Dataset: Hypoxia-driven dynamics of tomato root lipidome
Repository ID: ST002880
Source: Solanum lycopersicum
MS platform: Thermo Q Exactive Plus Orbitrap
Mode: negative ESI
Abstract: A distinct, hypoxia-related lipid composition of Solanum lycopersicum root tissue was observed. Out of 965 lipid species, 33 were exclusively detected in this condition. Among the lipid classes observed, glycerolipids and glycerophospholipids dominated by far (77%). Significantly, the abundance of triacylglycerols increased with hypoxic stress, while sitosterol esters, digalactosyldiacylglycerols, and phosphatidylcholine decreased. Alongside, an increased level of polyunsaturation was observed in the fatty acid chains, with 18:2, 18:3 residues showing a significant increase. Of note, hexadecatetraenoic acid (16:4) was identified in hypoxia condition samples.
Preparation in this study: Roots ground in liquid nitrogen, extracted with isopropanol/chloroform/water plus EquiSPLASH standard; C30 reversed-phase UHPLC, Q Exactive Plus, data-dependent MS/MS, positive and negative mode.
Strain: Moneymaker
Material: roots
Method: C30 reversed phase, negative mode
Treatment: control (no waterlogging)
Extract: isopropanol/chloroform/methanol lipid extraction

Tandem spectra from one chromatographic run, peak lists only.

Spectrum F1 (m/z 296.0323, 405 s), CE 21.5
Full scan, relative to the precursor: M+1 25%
> 40 %: 296.0323
≤ 10 %: 71.0127 / 71.0169 / 171.1019 / 112.0911 / 128.9578 / 167.0172 / 99.0784

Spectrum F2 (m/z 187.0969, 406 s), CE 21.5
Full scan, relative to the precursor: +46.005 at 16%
> 40 %: 187.0970 / 125.0959
10–40 %: 159.8930 / 158.8921 / 143.8980 / 142.8969
≤ 10 %: 143.0703 / 59.0124 / 150.8829 / 95.1286

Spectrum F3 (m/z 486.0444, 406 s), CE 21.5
> 40 %: 255.2329 / 111.0802 / 229.1080 / 69.0115 / 247.1187 / 173.0811
10–40 %: 69.0073 / 158.9746 / 256.2368 / 115.9194 / 159.9749 / 230.1115 / 248.1210
≤ 10 %: 100.9320

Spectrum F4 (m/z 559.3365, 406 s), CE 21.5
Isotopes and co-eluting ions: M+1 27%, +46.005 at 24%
> 40 %: 163.0325
≤ 10 %: 559.3419

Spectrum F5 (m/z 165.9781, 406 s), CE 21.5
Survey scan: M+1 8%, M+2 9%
> 40 %: 165.9780
≤ 10 %: 69.1027 / 134.0057 / 69.0985 / 57.9744

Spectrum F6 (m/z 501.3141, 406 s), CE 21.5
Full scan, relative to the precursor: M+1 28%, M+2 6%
> 40 %: 501.3134
≤ 10 %: 112.9842 / 163.0329 / 483.3475 / 68.9942 / 415.2054

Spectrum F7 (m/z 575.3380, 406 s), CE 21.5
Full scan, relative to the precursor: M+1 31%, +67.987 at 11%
> 40 %: 529.3323 / 375.2330
10–40 %: 163.0327 / 153.0912 / 69.9988
≤ 10 %: 485.3415 / 529.2503 / 511.3228

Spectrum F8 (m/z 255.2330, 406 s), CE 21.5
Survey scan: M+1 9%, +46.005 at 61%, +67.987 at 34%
> 40 %: 255.2328
≤ 10 %: 196.8698

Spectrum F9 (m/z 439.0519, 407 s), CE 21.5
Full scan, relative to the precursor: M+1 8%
> 40 %: 325.0589 / 112.9842
≤ 10 %: 68.9942 / 163.0332 / 147.8802 / 298.1042 / 162.8047 / 51.0516 / 52.0076

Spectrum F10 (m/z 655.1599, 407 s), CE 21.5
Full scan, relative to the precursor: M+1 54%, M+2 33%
> 40 %: 91.0206 / 68.9611 / 165.0398 / 317.1329
10–40 %: 275.1230 / 219.0592 / 163.0327 / 613.3468 / 223.0280 / 239.0591 / 297.0468
≤ 10 %: 313.0771 / 115.9192 / 74.9894

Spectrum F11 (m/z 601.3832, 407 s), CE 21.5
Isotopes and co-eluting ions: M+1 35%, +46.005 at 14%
> 40 %: 163.0325

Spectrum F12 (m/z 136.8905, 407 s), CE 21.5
> 40 %: 136.8905
10–40 %: 93.0331 / 69.6288
≤ 10 %: 69.6329 / 100.2803 / 57.5959 / 112.2236

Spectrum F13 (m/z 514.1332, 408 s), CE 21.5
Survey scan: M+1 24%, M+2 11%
> 40 %: 99.9244 / 200.8581 / 199.8504 / 355.1582
10–40 %: 163.0324 / 455.0849 / 158.9740
≤ 10 %: 258.9006 / 439.0858 / 115.9194 / 267.8705 / 156.9583 / 430.8388 / 132.1713

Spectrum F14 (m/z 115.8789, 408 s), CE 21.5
> 40 %: 99.9244
10–40 %: 69.7731
≤ 10 %: 115.8798

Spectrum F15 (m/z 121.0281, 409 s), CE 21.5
> 40 %: 121.0282
≤ 10 %: 112.1027 / 51.0376

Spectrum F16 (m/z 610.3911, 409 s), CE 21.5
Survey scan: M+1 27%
> 40 %: 355.1584 / 68.9233
≤ 10 %: 116.9275

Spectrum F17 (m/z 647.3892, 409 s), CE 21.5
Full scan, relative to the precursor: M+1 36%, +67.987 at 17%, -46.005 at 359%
> 40 %: 163.0326
10–40 %: 601.3810 / 70.9836
≤ 10 %: 158.9739 / 115.9190 / 320.3437

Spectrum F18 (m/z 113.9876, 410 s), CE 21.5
> 40 %: 68.9943 / 69.9976 / 97.9299 / 69.0278
10–40 %: 113.9877

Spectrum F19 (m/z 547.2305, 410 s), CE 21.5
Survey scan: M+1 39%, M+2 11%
> 40 %: 158.9745 / 115.9193
10–40 %: 100.9321
≤ 10 %: 163.0328 / 492.9836 / 178.9663

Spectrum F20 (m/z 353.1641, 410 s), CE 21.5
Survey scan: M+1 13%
> 40 %: 353.1639
≤ 10 %: 114.9327 / 69.0997 / 89.0230 / 97.9299 / 253.8212 / 83.9129

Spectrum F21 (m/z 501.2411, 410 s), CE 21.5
> 40 %: 112.9843
10–40 %: 163.0324 / 68.9944
≤ 10 %: 483.3455 / 131.0602 / 415.2074 / 165.9779

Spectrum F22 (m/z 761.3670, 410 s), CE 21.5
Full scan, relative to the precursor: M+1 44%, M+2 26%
> 40 %: 158.9745 / 115.9194
10–40 %: 100.9322

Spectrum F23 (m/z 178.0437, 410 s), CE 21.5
> 40 %: 178.0435 / 162.0247 / 68.9544
10–40 %: 68.9586
≤ 10 %: 146.0477 / 134.8737 / 134.9871 / 150.9530 / 84.9894 / 162.8888 / 145.0398 / 53.0277 / 106.0711 / 116.9199

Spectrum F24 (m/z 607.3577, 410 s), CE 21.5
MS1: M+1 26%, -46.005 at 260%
> 40 %: 163.0325
10–40 %: 158.9735 / 561.3530 / 100.9322 / 284.0565 / 166.9762 / 379.1223 / 112.9840 / 76.8866 / 52.0636

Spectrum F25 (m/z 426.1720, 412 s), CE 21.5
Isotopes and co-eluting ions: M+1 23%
> 40 %: 381.1740 / 99.9244 / 144.9224
10–40 %: 115.9193 / 100.9322 / 69.9873 / 69.9916
≤ 10 %: 262.9529 / 116.9279

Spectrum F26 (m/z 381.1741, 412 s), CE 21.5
> 40 %: 381.1740
≤ 10 %: 116.9273 / 339.0750 / 163.0329 / 337.1844 / 369.1741 / 115.9194 / 99.9246 / 219.0199 / 351.1644 / 100.9326 / 300.8750

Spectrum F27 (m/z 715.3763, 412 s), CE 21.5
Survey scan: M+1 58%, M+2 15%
> 40 %: 112.9842
10–40 %: 68.9942
≤ 10 %: 669.3965

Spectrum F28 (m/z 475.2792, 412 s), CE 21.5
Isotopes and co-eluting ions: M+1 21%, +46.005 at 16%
> 40 %: 163.0326
≤ 10 %: 475.2852 / 70.9676 / 70.9635

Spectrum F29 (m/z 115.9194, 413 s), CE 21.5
> 40 %: 115.9194
≤ 10 %: 99.9243 / 70.8961

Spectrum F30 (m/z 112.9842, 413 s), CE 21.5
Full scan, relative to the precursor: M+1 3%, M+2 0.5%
> 40 %: 68.9943
≤ 10 %: 112.9842 / 69.3860

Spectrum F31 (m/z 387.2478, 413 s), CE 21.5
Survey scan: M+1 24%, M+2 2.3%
> 40 %: 387.2478
10–40 %: 163.0325 / 359.2529
≤ 10 %: 147.0553 / 162.0242 / 325.2649

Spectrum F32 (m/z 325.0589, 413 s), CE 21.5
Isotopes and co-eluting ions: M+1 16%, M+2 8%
> 40 %: 325.0588
10–40 %: 162.0247 / 163.0325
≤ 10 %: 161.0169

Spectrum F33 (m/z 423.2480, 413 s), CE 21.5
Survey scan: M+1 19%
> 40 %: 423.2479
≤ 10 %: 387.2464 / 355.4055 / 325.3452 / 50.9891 / 91.0762 / 306.7167 / 419.6612 / 210.2107 / 301.1281 / 96.9937

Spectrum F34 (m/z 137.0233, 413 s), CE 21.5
> 40 %: 137.0233 / 93.0331 / 69.8385
10–40 %: 69.8427
≤ 10 %: 104.6537 / 61.1333 / 55.1403 / 52.1946 / 64.4582

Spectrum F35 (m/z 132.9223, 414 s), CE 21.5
> 40 %: 115.9194
10–40 %: 132.9222 / 100.9322
≤ 10 %: 116.9195

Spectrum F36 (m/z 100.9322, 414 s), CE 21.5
> 40 %: 100.9321
≤ 10 %: 70.8793

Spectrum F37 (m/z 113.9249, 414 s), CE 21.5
> 40 %: 113.9249
10–40 %: 68.9942 / 69.9976 / 97.9299

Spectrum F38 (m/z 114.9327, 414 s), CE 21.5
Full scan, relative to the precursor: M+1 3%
> 40 %: 114.9328 / 99.9243
10–40 %: 97.9299
≤ 10 %: 68.9943

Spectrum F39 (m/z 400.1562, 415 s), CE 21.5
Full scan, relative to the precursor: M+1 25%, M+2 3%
> 40 %: 355.1584 / 99.9244 / 144.9223 / 115.9194
10–40 %: 100.9323 / 118.9229
≤ 10 %: 281.7872 / 116.9269 / 64.0587

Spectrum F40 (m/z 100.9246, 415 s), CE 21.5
> 40 %: 100.9322
10–40 %: 99.9244 / 100.9247
≤ 10 %: 100.9670 / 100.9016

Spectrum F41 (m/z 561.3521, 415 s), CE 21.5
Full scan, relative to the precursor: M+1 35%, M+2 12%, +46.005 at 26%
> 40 %: 163.0326
≤ 10 %: 561.3515

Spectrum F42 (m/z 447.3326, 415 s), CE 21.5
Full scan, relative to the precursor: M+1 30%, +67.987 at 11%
> 40 %: 225.0069 / 211.2585 / 179.9353 / 198.1682 / 71.9519 / 231.8002

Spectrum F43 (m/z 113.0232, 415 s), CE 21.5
> 40 %: 68.9943

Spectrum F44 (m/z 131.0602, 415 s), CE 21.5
> 40 %: 131.0603 / 113.9249
10–40 %: 99.9243 / 87.0436
≤ 10 %: 85.0645 / 98.9377

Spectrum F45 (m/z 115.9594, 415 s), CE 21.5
> 40 %: 99.9244
10–40 %: 70.2121
≤ 10 %: 115.9589

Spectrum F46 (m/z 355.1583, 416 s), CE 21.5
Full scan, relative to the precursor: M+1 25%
> 40 %: 355.1584
10–40 %: 116.9274
≤ 10 %: 340.2071 / 337.2164 / 252.1819 / 351.2549 / 311.1660 / 232.0652 / 249.0460 / 103.9825

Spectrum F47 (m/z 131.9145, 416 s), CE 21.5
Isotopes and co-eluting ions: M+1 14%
> 40 %: 115.9194
≤ 10 %: 100.9322 / 99.9243

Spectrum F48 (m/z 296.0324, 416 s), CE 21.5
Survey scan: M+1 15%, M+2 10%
> 40 %: 296.0321
≤ 10 %: 288.2818 / 172.1617 / 171.9213

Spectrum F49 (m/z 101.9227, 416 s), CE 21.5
> 40 %: 99.9244 / 101.9227

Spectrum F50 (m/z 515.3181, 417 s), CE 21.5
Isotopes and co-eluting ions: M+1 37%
> 40 %: 112.9842
≤ 10 %: 68.9942

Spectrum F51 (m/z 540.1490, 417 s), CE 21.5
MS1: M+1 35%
> 40 %: 99.9242 / 200.8579 / 199.8497 / 381.1751
10–40 %: 481.0947 / 115.9197 / 534.3991 / 532.0985 / 354.6842

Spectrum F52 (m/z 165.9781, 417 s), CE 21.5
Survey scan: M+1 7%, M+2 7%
> 40 %: 165.9780
≤ 10 %: 134.0058 / 57.9745

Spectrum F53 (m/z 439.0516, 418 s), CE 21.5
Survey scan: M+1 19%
> 40 %: 325.0588 / 112.9843
10–40 %: 68.9941
≤ 10 %: 163.0324 / 162.0244 / 193.9808 / 369.4056 / 288.9533 / 431.7793

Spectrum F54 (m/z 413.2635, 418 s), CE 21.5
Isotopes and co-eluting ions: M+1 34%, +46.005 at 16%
> 40 %: 413.2630
10–40 %: 163.0325 / 385.2688
≤ 10 %: 147.0552 / 194.0148 / 162.0255 / 351.2790 / 52.9247 / 262.2616

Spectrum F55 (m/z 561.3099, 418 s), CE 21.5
> 40 %: 163.0325
≤ 10 %: 158.9744 / 115.9192

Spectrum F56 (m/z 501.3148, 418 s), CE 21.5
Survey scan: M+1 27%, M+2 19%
> 40 %: 501.3108
10–40 %: 112.9842 / 163.0326
≤ 10 %: 483.3441 / 115.9190 / 483.2363 / 131.0598 / 68.9941 / 100.9317 / 263.1405 / 244.1261 / 320.1049 / 307.2263 / 99.0065

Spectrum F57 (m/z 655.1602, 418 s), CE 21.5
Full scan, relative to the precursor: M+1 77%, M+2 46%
> 40 %: 91.0206 / 165.0399
10–40 %: 223.0281 / 70.9543 / 239.0598 / 297.0475
≤ 10 %: 163.0325 / 70.9503 / 313.0796 / 288.2534 / 331.2950 / 547.9749 / 636.6342 / 149.8258

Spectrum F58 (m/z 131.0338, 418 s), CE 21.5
> 40 %: 113.9249 / 69.0084
10–40 %: 69.0126 / 99.9242
≤ 10 %: 87.0438 / 85.0647 / 98.9377 / 131.0338

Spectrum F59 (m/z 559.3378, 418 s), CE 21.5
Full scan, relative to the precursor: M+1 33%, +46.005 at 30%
> 40 %: 163.0325
≤ 10 %: 559.3393

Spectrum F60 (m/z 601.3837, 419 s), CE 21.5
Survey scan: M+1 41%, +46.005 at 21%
> 40 %: 163.0325
